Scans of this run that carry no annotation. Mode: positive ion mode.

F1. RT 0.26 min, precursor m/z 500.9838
<productMz>135.9774 156.0772 165.9728 217.1297 221.0090 238.9937 246.0348 263.9522 281.9110 320.8644 349.1325 371.9384 382.0349 386.4704 413.9491 418.0040 436.9301 438.0748 444.4458 453.0955 457.9857 482.0809</productMz>
<intensity>57.6 67.4 51.1 52.2 58.7 59.8 51.1 54.3 67.4 69.6 59.8 56.5 51.1 53.3 100.0 54.3 54.3 52.2 63.0 66.3 70.7 53.3</intensity>

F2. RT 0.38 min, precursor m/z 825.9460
<productMz>132.0998 204.9394 245.8942 259.9388 339.8942 362.9051 390.9785 391.2658 419.9876 429.9155 459.9808 494.9596 531.8625 553.9194 562.9301 597.3575 617.9067 689.0581 693.4586 693.9565 694.9477 705.7654</productMz>
<intensity>98.2 65.4 78.2 94.5 61.8 61.8 41.8 72.7 54.5 63.6 65.4 49.1 54.5 54.5 63.6 100.0 80.0 67.3 54.5 49.1 61.8 54.5</intensity>

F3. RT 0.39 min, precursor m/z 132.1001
<productMz>103.0260 103.0543 116.1103 130.0469 130.0811 130.1241 130.1627 132.1019</productMz>
<intensity>45.6 39.5 30.7 25.4 36.8 31.6 47.4 100.0</intensity>

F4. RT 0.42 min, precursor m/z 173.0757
<productMz>115.0363 125.9672 128.0732 145.1279 153.0216 155.1163 170.0949 171.1529 173.0778</productMz>
<intensity>30.0 30.0 32.5 32.5 36.7 53.3 27.5 11.7 100.0</intensity>

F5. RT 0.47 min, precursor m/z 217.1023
<productMz>109.1042 132.1043 140.9249 150.0598 156.9933 177.0981 180.8520 181.9294 195.9575 214.1632 214.8657 217.1061</productMz>
<intensity>18.2 35.2 20.8 3.8 20.1 28.9 24.5 22.6 18.9 40.9 19.5 100.0</intensity>

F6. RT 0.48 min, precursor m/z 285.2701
<productMz>93.8994 97.0670 137.1051 149.0960 149.1313 154.0351 154.0524 193.9971 202.9896 215.1983 229.9989 240.1516 242.9321 243.2331 244.9619 247.2346 254.0684 265.2176 265.2435 268.2762 269.1863 283.1885</productMz>
<intensity>84.1 79.7 75.4 68.1 68.1 71.0 100.0 55.1 56.5 73.9 53.6 81.2 65.2 68.1 69.6 69.6 82.6 78.3 68.1 66.7 53.6 59.4</intensity>

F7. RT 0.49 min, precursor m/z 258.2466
<productMz>147.9343 151.1246 173.0823 177.0266 197.1265 198.9412 200.1697 204.9735 206.2033 215.9990 238.1205 239.1483 239.1934 240.1578 241.0530 243.0159 243.1379 258.2441</productMz>
<intensity>78.5 9.8 62.8 94.1 41.2 41.2 70.6 60.8 86.3 100.0 94.1 74.5 21.6 80.4 86.3 29.4 86.3 66.7</intensity>

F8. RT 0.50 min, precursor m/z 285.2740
<productMz>91.0538 103.0764 109.1042 112.0316 120.0850 121.1012 129.0932 146.1293 149.1445 154.0499 161.1320 163.1516 193.9983 194.9391 199.0226 234.0413 239.1564 240.0127 243.8852 243.9101 267.2763 283.1516</productMz>
<intensity>67.8 71.4 89.3 76.8 100.0 67.8 73.2 82.1 64.3 75.0 66.1 69.6 87.5 66.1 76.8 76.8 71.4 78.5 71.4 67.8 89.3 76.8</intensity>

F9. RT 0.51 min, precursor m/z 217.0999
<productMz>113.9651 128.9892 142.1821 168.7918 173.1320 186.8829 197.0035 215.0728</productMz>
<intensity>85.4 77.1 10.4 12.5 100.0 70.8 75.0 70.8</intensity>

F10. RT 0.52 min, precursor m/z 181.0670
<productMz>78.9946 97.9753 124.0536 125.0642 130.9084 140.9485 140.9650 141.9561 149.1936 151.0952 163.0601 165.0585 172.9775 179.0739</productMz>
<intensity>37.8 38.6 37.8 45.4 13.4 42.0 29.4 100.0 17.7 45.4 43.7 23.5 36.1 37.0</intensity>

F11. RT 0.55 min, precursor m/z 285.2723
<productMz>103.0755 112.0337 113.0682 141.1281 149.1348 153.1290 162.9330 193.9988 205.9404 217.1909 224.9580 225.9859 228.1150 229.2117 239.1533 248.9899 261.8382 265.2498 266.1419 267.1884 267.9664 283.1984</productMz>
<intensity>44.1 53.9 38.2 40.2 100.0 49.0 51.0 82.4 53.9 37.3 39.2 39.2 40.2 35.3 50.0 34.3 29.4 44.1 39.2 34.3 32.4 45.1</intensity>

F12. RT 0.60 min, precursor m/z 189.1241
<productMz>117.0528 127.9584 128.9824 131.9602 132.0997 133.0139 142.9663 145.9273 145.9538 145.9994 147.0015 147.9751 148.0457 148.9527 148.9745 149.9674 163.9380 165.9823 167.9777 168.0635 169.0117 187.0625</productMz>
<intensity>36.4 47.9 38.0 33.1 27.3 35.5 42.1 66.9 39.7 43.8 35.5 42.1 16.5 20.7 33.9 100.0 25.6 32.2 28.9 40.5 30.6 37.2</intensity>

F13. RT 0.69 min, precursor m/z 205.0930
<productMz>94.0364 100.9899 115.0426 117.0729 118.0644 121.9766 128.9914 145.9315 146.0584 147.8205 149.9793 162.0807 163.0017 163.0245 165.9777 184.9157 186.9574 186.9890 187.9645 188.0681 188.1774 189.0809</productMz>
<intensity>26.9 12.5 33.7 25.0 24.4 22.5 30.6 75.6 76.3 24.4 28.1 23.8 17.5 25.6 26.9 23.8 30.6 10.0 13.7 100.0 6.9 25.6</intensity>

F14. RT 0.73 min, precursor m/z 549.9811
<productMz>131.0063 198.8906 246.9780 271.8932 296.9484 302.0214 334.8894 362.9274 379.8381 394.9507 401.3200 418.1497 454.9150 456.9760 457.3080 503.2865 527.0034 528.0958</productMz>
<intensity>43.1 34.9 29.3 40.4 40.4 25.7 27.5 23.9 11.9 31.2 32.1 11.0 22.0 14.7 24.8 26.6 100.0 21.1</intensity>

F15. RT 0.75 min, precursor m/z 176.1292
<productMz>106.9983 121.0749 123.0184 125.0041 128.9507 130.1194 132.8303 133.8805 138.1228 138.9497 140.1086 145.9416 156.9358 157.9697 158.0052 158.0497 158.1173 158.9648 159.0144 174.1153 176.1290</productMz>
<intensity>38.5 39.6 15.6 39.6 80.2 37.5 24.0 37.5 55.2 57.3 53.1 36.5 22.9 42.7 60.4 11.5 33.3 92.7 39.6 44.8 100.0</intensity>

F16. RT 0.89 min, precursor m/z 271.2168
<productMz>131.0018 136.9932 158.9643 177.0133 178.0554 183.0639 194.1259 205.1445 210.1139 214.9473 226.0938 228.9756 232.9132 235.2913 237.0070</productMz>
<intensity>56.5 66.1 61.3 88.7 100.0 82.3 21.0 9.7 64.5 9.7 75.8 58.1 45.1 69.4 67.8</intensity>

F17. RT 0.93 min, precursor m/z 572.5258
<productMz>198.9045 251.8462 286.2675 302.9627 303.1533 373.0168 397.9303 405.9819 406.0099 413.2722 432.0176 499.1427 521.0942 526.5107 526.9848 527.0168 527.5057</productMz>
<intensity>17.7 8.4 37.8 21.9 22.7 40.3 26.9 50.4 30.2 42.0 26.9 31.9 30.2 100.0 49.6 30.2 31.9</intensity>

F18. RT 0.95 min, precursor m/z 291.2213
<productMz>140.1062 142.1251 146.1220 159.9543 160.0576 160.1347 160.2061 161.1445 201.8852 215.1661 229.0206 232.9556 247.9955 249.1941 252.9814 273.1679 273.2104 273.2403</productMz>
<intensity>11.7 14.2 13.9 12.1 10.7 100.0 5.0 18.9 17.8 14.2 20.6 17.8 13.5 4.3 15.7 16.4 42.0 19.6</intensity>

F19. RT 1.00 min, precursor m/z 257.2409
<productMz>111.1193 139.1140 164.1470 184.9888 185.9835 186.9237 187.1768 195.1087 201.1903 213.9244 215.1983 223.0489 226.1506 239.1464 242.2440</productMz>
<intensity>91.4 62.1 58.6 70.7 63.8 100.0 60.3 58.6 75.9 37.9 86.2 79.3 91.4 67.2 60.3</intensity>

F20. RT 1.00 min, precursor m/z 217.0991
<productMz>166.0213 166.9200 170.9759 174.9830 184.8805 186.9183 194.9410 195.0531 197.1208 205.1388 215.1166</productMz>
<intensity>95.9 58.3 81.2 77.1 50.0 56.3 100.0 72.9 91.6 87.5 45.8</intensity>

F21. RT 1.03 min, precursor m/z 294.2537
<productMz>116.0502 142.1252 144.0175 147.1124 160.1354 161.1375 218.9337 259.1659 274.2166</productMz>
<intensity>14.2 9.1 9.7 8.2 100.0 21.6 11.1 11.6 13.6</intensity>

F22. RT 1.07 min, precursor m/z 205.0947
<productMz>103.0623 115.0640 116.9674 119.0710 130.0673 142.0687 143.0686 144.0839 146.0619 149.9696 173.0509 186.9563 187.0489 187.1360 188.0696 205.0981</productMz>
<intensity>31.7 26.8 30.6 19.7 27.9 31.7 20.2 20.2 22.4 15.3 9.8 24.0 10.4 16.9 100.0 29.5</intensity>

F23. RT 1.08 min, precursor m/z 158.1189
<productMz>95.9800 106.9901 112.0300 112.9561 116.9803 121.9656 131.0701 133.0230 141.9577</productMz>
<intensity>57.6 59.1 98.5 13.6 72.7 12.1 71.2 60.6 100.0</intensity>

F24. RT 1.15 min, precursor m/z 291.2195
<productMz>96.0853 118.9972 124.1135 128.1115 156.9833 160.1355 160.1886 161.1371 173.9868 189.0411 212.9795 242.1418 247.1752 273.2128 274.2151 289.2183 289.7160 291.2206</productMz>
<intensity>11.9 16.5 11.6 12.5 13.0 100.0 11.0 11.6 12.2 16.8 15.1 12.8 14.5 14.2 15.9 13.0 12.5 15.1</intensity>

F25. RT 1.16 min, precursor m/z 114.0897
<productMz>113.0239 113.0726 114.0923</productMz>
<intensity>40.2 37.0 100.0</intensity>

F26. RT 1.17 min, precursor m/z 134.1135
<productMz>94.0326 114.0991 132.1066</productMz>
<intensity>74.1 100.0 20.4</intensity>

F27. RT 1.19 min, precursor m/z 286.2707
<productMz>123.1157 150.1307 192.9788 194.0057 212.0108 215.2044 233.2021 237.2187 238.1145 239.0459 244.2400 245.0680 267.1693 282.0078 282.7402 284.1071</productMz>
<intensity>56.6 18.9 84.9 81.1 92.4 100.0 56.6 84.9 50.9 52.8 71.7 60.4 84.9 60.4 56.6 37.7</intensity>

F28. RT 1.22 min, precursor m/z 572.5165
<productMz>184.1022 199.0929 257.9373 281.1228 334.1437 334.9773 395.9049 418.8871 428.8804 459.1958 465.4303 517.2363 526.5031 526.9995 529.2999</productMz>
<intensity>27.1 10.1 35.7 38.0 6.2 36.4 30.2 17.1 20.9 24.8 41.1 32.6 100.0 30.2 27.1</intensity>

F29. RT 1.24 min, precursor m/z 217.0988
<productMz>113.9630 125.9851 155.0023 174.9883 202.0974</productMz>
<intensity>64.7 72.1 67.7 100.0 19.1</intensity>

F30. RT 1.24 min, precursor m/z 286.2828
<productMz>103.0724 106.0946 109.1001 111.0816 114.0544 125.1025 144.1012 164.9793 181.1572 196.9533 200.9617 219.1989 220.8727 228.0070 230.2241 232.2061 239.1596 248.9838 251.0922 266.2629 276.9870</productMz>
<intensity>58.7 55.6 58.7 73.0 50.8 68.2 60.3 49.2 60.3 55.6 88.9 54.0 42.9 60.3 100.0 80.9 23.8 69.8 57.1 82.5 7.9</intensity>

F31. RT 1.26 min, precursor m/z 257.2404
<productMz>111.0816 137.1330 159.1400 173.1557 174.9831 220.1280 230.8223 237.2216 239.1504 255.1326</productMz>
<intensity>67.4 75.5 91.9 85.7 38.8 46.9 20.4 85.7 95.9 100.0</intensity>

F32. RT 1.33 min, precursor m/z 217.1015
<productMz>152.9872 160.9654 186.1356 193.0074 194.9420 199.9503 212.1266 215.0875 217.1053</productMz>
<intensity>36.0 26.3 45.6 37.7 33.3 34.2 33.3 37.7 100.0</intensity>

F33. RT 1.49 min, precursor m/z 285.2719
<productMz>95.0930 101.0619 103.0765 112.0885 157.1180 169.9171 193.9955 195.1114 195.1837 201.1677 205.8548 210.9571 215.2070 225.0267 239.0210 243.2299 265.1819</productMz>
<intensity>64.9 68.5 77.2 100.0 43.9 8.8 64.9 57.9 21.0 49.1 64.9 100.0 52.7 64.9 80.7 42.1 75.4</intensity>

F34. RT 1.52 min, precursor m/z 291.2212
<productMz>140.1063 144.1059 146.1196 160.0702 160.1352 161.1345 164.9895 218.8659 247.9140 266.8893 266.9998 273.2183 289.1268 289.2151 289.2960</productMz>
<intensity>14.8 14.3 21.7 27.5 100.0 6.9 23.8 15.3 27.5 19.6 5.3 39.7 16.4 20.6 21.2</intensity>

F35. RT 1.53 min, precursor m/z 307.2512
<productMz>174.0733 249.0277 249.1816 272.9641 279.0841 289.1505 294.9047 305.1621</productMz>
<intensity>13.2 61.9 34.2 50.0 38.2 47.4 64.5 100.0</intensity>

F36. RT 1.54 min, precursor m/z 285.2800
<productMz>107.0930 109.1000 115.0818 117.0901 121.0990 141.1257 146.1485 153.1274 154.1363 168.8900 169.1203 187.9890 193.9938 194.0121 222.9922 225.0923 228.0038 229.2134 247.2345 268.0869 283.1602 285.2799</productMz>
<intensity>37.0 29.7 34.1 29.7 41.3 29.0 36.2 28.3 40.6 30.4 39.1 30.4 29.7 37.0 34.8 42.7 29.0 34.1 30.4 27.5 42.0 100.0</intensity>

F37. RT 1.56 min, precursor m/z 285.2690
<productMz>117.0966 125.0998 185.1891 201.1789 209.0076 216.9150 227.0043 238.0067 241.0158 241.2259 244.9960 247.2443 265.2467 267.1360 273.0167</productMz>
<intensity>88.2 76.5 88.2 100.0 88.2 80.4 90.2 56.9 86.3 86.3 52.9 86.3 76.5 70.6 76.5</intensity>

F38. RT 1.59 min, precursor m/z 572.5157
<productMz>114.1054 189.9973 191.8313 337.9997 371.1362 372.8673 397.8513 446.8231 454.0541 481.8968 483.9305 483.9830 486.9427 500.1442 526.5109 527.0221 557.0007</productMz>
<intensity>33.1 37.0 13.4 24.4 33.9 32.3 27.6 37.0 17.3 22.8 29.1 46.5 32.3 23.6 100.0 35.4 36.2</intensity>

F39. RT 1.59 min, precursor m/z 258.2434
<productMz>131.0018 145.1207 196.1079 199.0563 210.0101 219.9331 238.9842 239.0919 239.1411 239.1627 242.0087 244.9245</productMz>
<intensity>79.3 67.2 67.2 84.5 75.8 43.1 58.6 53.4 72.4 100.0 50.0 77.6</intensity>

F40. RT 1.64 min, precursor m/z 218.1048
<productMz>81.9813 115.9858 128.9846 174.9894 175.0224 177.9544 186.9291</productMz>
<intensity>100.0 53.1 56.2 59.4 51.6 60.9 73.4</intensity>

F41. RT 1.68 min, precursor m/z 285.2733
<productMz>107.0868 135.1176 194.0066 195.1808 201.1845 209.1975 212.0017 227.1302 238.9840 239.1317 239.9880 242.2191 245.0022 254.1539 263.9873 265.2498 266.2231 266.2556 268.1977 283.1166 283.1548 285.2776</productMz>
<intensity>9.0 10.0 13.1 12.3 13.3 12.3 12.0 12.3 12.3 9.2 11.8 9.5 12.0 10.0 11.0 9.7 12.6 20.0 10.3 12.6 12.6 100.0</intensity>

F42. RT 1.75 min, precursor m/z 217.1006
<productMz>142.9401 146.9966 147.0231 159.9720 198.1531 211.7527 215.0640 217.1033</productMz>
<intensity>31.3 43.2 38.1 35.6 25.4 11.0 33.9 100.0</intensity>

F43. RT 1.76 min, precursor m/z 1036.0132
<productMz>155.8533 339.9598 476.9160 512.7465 526.4964 527.5141 572.5602 585.0179 634.9103 674.5852 715.0792 718.9480 735.4017 771.9941 806.8046 822.7728 834.9423 922.0049 922.0205 943.9745 943.9858 944.9704</productMz>
<intensity>59.5 33.3 28.8 43.2 36.9 100.0 30.6 27.9 27.9 36.0 28.8 34.2 55.9 31.5 41.4 39.6 41.4 28.8 54.9 55.9 46.9 34.2</intensity>

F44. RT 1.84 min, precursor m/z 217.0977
<productMz>123.8808 144.0724 144.0987 160.9981 172.0940 176.9338 178.8635 187.9645 213.9214 215.0873 215.1720</productMz>
<intensity>100.0 67.2 86.2 32.7 69.0 79.3 53.4 46.5 62.1 75.8 48.3</intensity>

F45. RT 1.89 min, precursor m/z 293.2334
<productMz>96.0814 100.0781 134.1178 142.1223 146.1052 147.0448 151.1662 157.0506 158.1199 160.1314 165.0509 171.0956 204.9991 206.0348 218.0659 232.1000 235.0441 256.0548 266.1778 273.2119 274.2216 291.0860</productMz>
<intensity>12.4 13.3 11.4 16.0 10.8 10.8 12.6 16.9 14.8 100.0 10.2 12.4 12.4 16.6 9.9 12.0 17.8 13.3 10.2 25.6 11.4 14.2</intensity>

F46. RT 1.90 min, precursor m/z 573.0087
<productMz>187.0516 190.0466 277.1758 337.1039 412.2053 414.9371 464.0099 465.1681 479.9764 484.9378 509.5432 512.8098 513.9277 526.4932 526.5258 527.0036 527.5017 534.4906 535.5171 541.0347 545.9526 557.1086</productMz>
<intensity>22.5 31.5 43.2 30.6 27.0 41.4 41.4 61.3 42.3 30.6 34.2 34.2 28.8 64.8 100.0 41.4 36.9 38.7 35.1 30.6 27.0 27.9</intensity>

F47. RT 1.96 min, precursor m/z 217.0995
<productMz>113.9631 125.9895 136.9374 144.0811 145.9730 151.0464 154.9875 155.9822 158.9744 169.9163 178.1484 198.1141 215.0875</productMz>
<intensity>44.5 57.1 9.5 76.2 84.2 65.1 33.3 50.8 23.8 52.4 100.0 65.1 79.4</intensity>

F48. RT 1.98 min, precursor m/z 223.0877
<productMz>138.9333 139.9297 141.9664 145.0607 149.0061 157.0506 164.0527 164.0820 168.9807 173.1190 177.9890 180.1247 182.9586 207.2105 221.1093 221.1744</productMz>
<intensity>57.2 71.4 87.5 80.4 75.0 100.0 94.6 8.9 39.3 64.3 78.6 67.8 85.7 76.8 55.4 51.8</intensity>

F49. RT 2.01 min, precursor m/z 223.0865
<productMz>108.0570 141.9630 143.8624 156.0273 160.9703 160.9905 161.1042 164.9230 165.0534 166.0085 170.9941 175.9109 177.0980 182.9616 182.9804 191.1015 194.0399 203.1086 204.9165 207.1446 212.0047 221.0673</productMz>
<intensity>60.0 98.2 67.2 90.9 100.0 67.2 81.8 67.2 60.0 85.4 52.7 20.0 56.4 60.0 83.6 38.2 63.6 74.5 85.4 87.2 63.6 54.5</intensity>

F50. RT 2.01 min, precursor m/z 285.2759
<productMz>97.0651 112.0274 131.1020 164.9946 167.0228 171.1060 177.1642 193.9990 201.1818 215.1983 216.1218 216.1950 223.0920 224.0873 225.1043 234.9831 237.0008 239.0518 265.2662 269.2451 283.1549 285.2736</productMz>
<intensity>28.8 14.7 5.5 28.8 17.2 28.8 33.7 26.4 16.0 9.2 26.4 6.1 25.1 26.4 12.9 12.9 25.8 22.7 14.7 20.3 17.2 100.0</intensity>

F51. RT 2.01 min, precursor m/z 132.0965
<productMz>98.1011 99.1029 112.0295 113.9676</productMz>
<intensity>36.3 45.1 100.0 33.6</intensity>

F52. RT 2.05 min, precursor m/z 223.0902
<productMz>89.8954 110.1064 114.9893 130.9996 133.0966 137.1307 141.9626 151.0708 152.9675 157.0831 162.0554 164.9615 164.9896 177.0028 180.9484 181.9322 181.9856 183.9833 189.1397 210.9398 221.0782 223.0922</productMz>
<intensity>29.2 24.2 32.5 29.2 34.2 41.7 41.7 30.0 31.7 34.2 36.7 35.0 35.8 37.5 16.7 29.2 45.0 43.3 32.5 26.7 34.2 100.0</intensity>

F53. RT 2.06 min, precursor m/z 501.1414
<productMz>169.1308 174.0262 223.0905 229.0269 259.0731 279.8858 306.9493 322.9149 344.9761 375.2692 382.2640 383.2608 402.2179 405.9905 412.1367 412.3994 439.0454 441.0201 441.2917 456.7595 496.0625</productMz>
<intensity>48.2 92.6 61.1 88.9 77.8 100.0 66.7 70.4 59.3 61.1 79.7 35.2 57.4 57.4 42.6 38.9 57.4 37.1 64.8 50.0 53.7</intensity>

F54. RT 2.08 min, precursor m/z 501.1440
<productMz>137.0586 257.0432 303.0845 308.9611 320.1993 325.9081 340.9921 341.2347 343.1048 351.0910 354.1217 366.9845 377.4315 389.9443 399.2303 406.9496 439.0165 441.2961 442.2917 462.4512 498.0905 501.1487</productMz>
<intensity>29.1 31.6 38.5 29.9 30.8 26.5 38.5 30.8 35.0 53.0 37.6 29.9 41.9 29.9 43.6 30.8 27.3 32.5 34.2 34.2 35.9 100.0</intensity>

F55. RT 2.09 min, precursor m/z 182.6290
<productMz>89.9407 97.9727 109.0669 113.9674 114.9531 123.9429 128.9373 136.9514 137.0609 139.9628 140.1182 140.9675 141.9584 142.9997 143.9986 147.9514 149.0232 150.0575 155.0421 155.1090 161.9415 181.0854</productMz>
<intensity>18.2 58.7 32.2 28.1 25.6 28.1 44.6 43.0 37.2 28.1 30.6 28.1 100.0 10.7 39.7 19.8 22.3 29.8 30.6 33.9 20.7 42.1</intensity>

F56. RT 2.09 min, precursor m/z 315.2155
<productMz>75.8768 123.1201 133.0369 137.1378 138.9733 150.0697 205.7865 221.0385 223.0936 236.1379 253.1052 257.3049 257.9853 271.0214 275.0233 276.0540 289.1542 291.9562 299.1098 301.0404 313.0744 313.3174</productMz>
<intensity>7.9 68.3 100.0 66.7 55.6 74.6 60.3 54.0 50.8 63.5 74.6 36.5 73.0 30.2 77.8 44.4 81.0 65.1 44.4 79.4 55.6 79.4</intensity>

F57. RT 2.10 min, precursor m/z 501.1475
<productMz>110.0709 138.0809 148.0603 202.9897 233.1230 256.8837 258.9419 280.9293 356.9624 361.0234 368.9887 383.0350 411.9834 439.2875 441.2960 443.2925 449.4523 453.9653 466.2422 468.0487 499.1392 501.1541</productMz>
<intensity>43.5 35.9 32.1 32.1 31.3 31.3 28.2 39.7 33.6 30.5 27.5 31.3 29.8 33.6 33.6 30.5 38.2 31.3 38.2 38.2 29.8 100.0</intensity>

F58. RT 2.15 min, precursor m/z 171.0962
<productMz>91.9638 98.9901 109.0689 118.9191 119.0037 125.0643 132.0014 138.9709 140.0027 141.0573 142.9759 153.0931 153.9660 169.0506</productMz>
<intensity>60.6 47.9 51.1 43.6 38.3 56.4 100.0 70.2 23.4 41.5 33.0 23.4 30.8 33.0</intensity>

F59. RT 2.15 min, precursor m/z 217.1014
<productMz>157.0732 174.9937 175.0806 188.9208 193.9984 200.0234 217.1043</productMz>
<intensity>12.1 18.4 20.5 20.5 14.2 18.8 100.0</intensity>

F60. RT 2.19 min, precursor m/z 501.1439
<productMz>156.0597 173.9187 203.0323 213.0203 224.8926 266.0514 293.1101 325.0284 327.9628 329.9914 350.9941 358.9731 424.7115 424.8837 433.0490 441.3003 441.3296 463.1062 485.2933 491.4201 499.1481 499.1970</productMz>
<intensity>71.7 75.0 56.6 61.7 70.0 60.0 68.3 61.7 65.0 100.0 70.0 93.4 70.0 66.6 95.0 76.6 83.4 63.4 68.3 65.0 58.3 63.4</intensity>

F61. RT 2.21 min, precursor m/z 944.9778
<productMz>381.0745 391.9196 482.7451 501.1866 541.4055 749.2399 760.0207 784.9883 793.0661 824.9330 843.6376 847.4802 850.9598 852.1388 854.1849 855.8725 856.0355 882.7870 888.1346 892.9332 896.2070 940.9587</productMz>
<intensity>100.0 89.1 65.3 65.3 82.6 54.3 50.0 50.0 76.1 73.9 100.0 80.5 93.5 67.4 73.9 50.0 67.4 73.9 82.6 73.9 73.9 89.1</intensity>

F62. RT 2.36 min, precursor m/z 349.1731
<productMz>124.0824 145.0535 153.0578 154.0647 160.1357 185.0802 186.0866 186.9346 194.2423 207.8211 211.0785 218.1687 253.0796 262.9537 280.9957 288.0011 289.2182 293.1302 341.1425 347.1862 347.2270 347.2752</productMz>
<intensity>16.7 12.7 14.9 20.4 13.5 100.0 21.8 18.5 14.5 13.1 18.9 17.5 14.9 12.7 20.7 19.6 16.0 16.0 14.5 13.8 12.4 12.7</intensity>

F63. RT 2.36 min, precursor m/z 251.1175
<productMz>112.9984 115.0106 117.9617 158.9868 176.9736 178.0713 194.0066 195.9490 204.8310 206.0208 220.7986 223.0607 232.0666 233.1046 235.2027</productMz>
<intensity>70.9 52.7 90.9 78.1 32.7 85.4 85.4 81.8 85.4 74.5 100.0 58.1 47.3 67.3 47.3</intensity>

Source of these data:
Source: Homo sapiens
Mass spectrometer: maXis
Preparation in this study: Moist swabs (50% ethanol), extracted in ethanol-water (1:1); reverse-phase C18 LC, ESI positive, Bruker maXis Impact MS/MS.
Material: skin swab
Method: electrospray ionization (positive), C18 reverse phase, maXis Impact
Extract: ethanol-water (1:1)
Clinical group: healthy
Dataset: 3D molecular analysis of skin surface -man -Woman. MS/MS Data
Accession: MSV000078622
